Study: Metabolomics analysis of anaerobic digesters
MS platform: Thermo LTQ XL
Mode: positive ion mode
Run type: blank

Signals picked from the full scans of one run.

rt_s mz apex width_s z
301 164.110 2.8e5 8 -
301 711.069 5.1e3 13 -
302 88.075 3.1e5 9 -
302 113.045 5.5e3 14 -
303 268.097 1.5e4 18 -
303 206.024 7.7e3 20 -
303 713.067 6.8e3 21 -
304 452.394 7.8e3 29 -
304 56.049 7.3e3 16 -
305 88.075 3.1e5 9 -
305 377.326 5.3e3 24 -
306 104.992 2.2e4 23 -
306 79.029 5.9e3 8 -
306 89.071 5.5e3 12 -
307 252.019 6.2e3 11 -
308 268.103 2.0e4 54 -
309 96.921 1.5e4 44 -
309 372.347 1.4e4 60 -
309 89.034 6.1e3 42 -
310 247.209 5.9e3 16 -
311 547.402 8.4e3 44 -
311 435.250 6.5e3 45 -
311 95.060 5.7e3 49 -
311 123.940 5.7e3 18 -
312 83.060 2.9e4 44 -
312 165.113 1.5e4 12 -
312 288.117 1.1e4 38 -
312 65.019 8.0e3 15 -
312 523.302 7.8e3 7 -
312 368.028 7.8e3 12 -
312 364.342 5.7e3 45 -
312 98.918 4.8e3 25 -
313 268.097 1.9e4 19 -
313 124.087 1.1e4 8 -
313 81.044 8.0e3 13 -
313 149.023 5.4e3 6 -
314 288.117 1.3e4 22 -
314 146.980 1.1e4 57 -
314 60.045 6.8e3 6 -
315 88.075 3.1e5 6 -
315 286.106 1.8e4 6 -
315 199.188 9.8e3 16 -
315 567.328 4.9e3 18 -
316 164.110 3.7e5 14 -
316 172.152 8.6e3 16 -
317 79.029 6.4e3 11 -
317 95.060 5.1e3 20 -
318 114.091 1.8e4 34 -
318 326.065 1.3e4 9 -
318 239.106 6.3e3 18 -
318 224.185 4.8e3 4 -
319 105.042 2.1e4 32 -
319 364.091 9.6e3 31 -
319 95.024 6.7e3 6 -
320 325.073 2.8e4 19 -
320 165.113 2.0e4 6 -
320 286.106 1.8e4 14 -
320 199.180 9.8e3 64 -
320 267.172 9.1e3 36 -
320 540.446 7.1e3 7 -
320 166.097 6.6e3 6 -
320 269.097 5.7e3 12 -
320 354.285 5.6e3 33 -
321 286.122 1.9e4 19 -
321 371.298 9.9e3 16 -
321 289.112 8.9e3 17 -
322 193.143 7.4e3 67 -
323 168.122 5.4e3 11 -
324 286.125 9.6e3 18 -
324 122.096 6.7e3 73 -
324 634.451 5.7e3 8 -
326 286.254 4.9e3 44 -
327 88.075 3.0e5 7 -
327 424.363 8.0e3 11 -
327 286.130 7.9e3 5 -
327 570.456 6.5e3 6 -
327 408.368 5.8e3 36 -
328 182.948 1.6e4 9 -
328 610.178 5.1e3 11 -
329 483.407 5.6e3 6 -
329 79.991 1.3e4 7 -
329 124.087 8.4e3 5 -
329 512.414 6.8e3 19 -
330 60.044 3.7e5 7 -
330 112.895 3.6e4 17 -
330 459.350 1.3e4 60 -
330 100.112 5.7e3 9 -
331 88.075 2.6e5 4 -
331 111.066 5.3e4 42 -
331 325.073 2.6e4 15 -
331 268.098 1.9e4 25 -
332 83.060 3.5e4 25 -
332 553.209 1.2e4 27 -
332 56.049 5.7e3 18 -
333 268.103 2.1e4 32 -
333 242.284 1.3e4 11 -
333 158.153 4.9e3 13 -
334 112.895 5.5e4 17 -
334 105.042 1.7e4 35 -
334 397.294 1.1e4 5 -
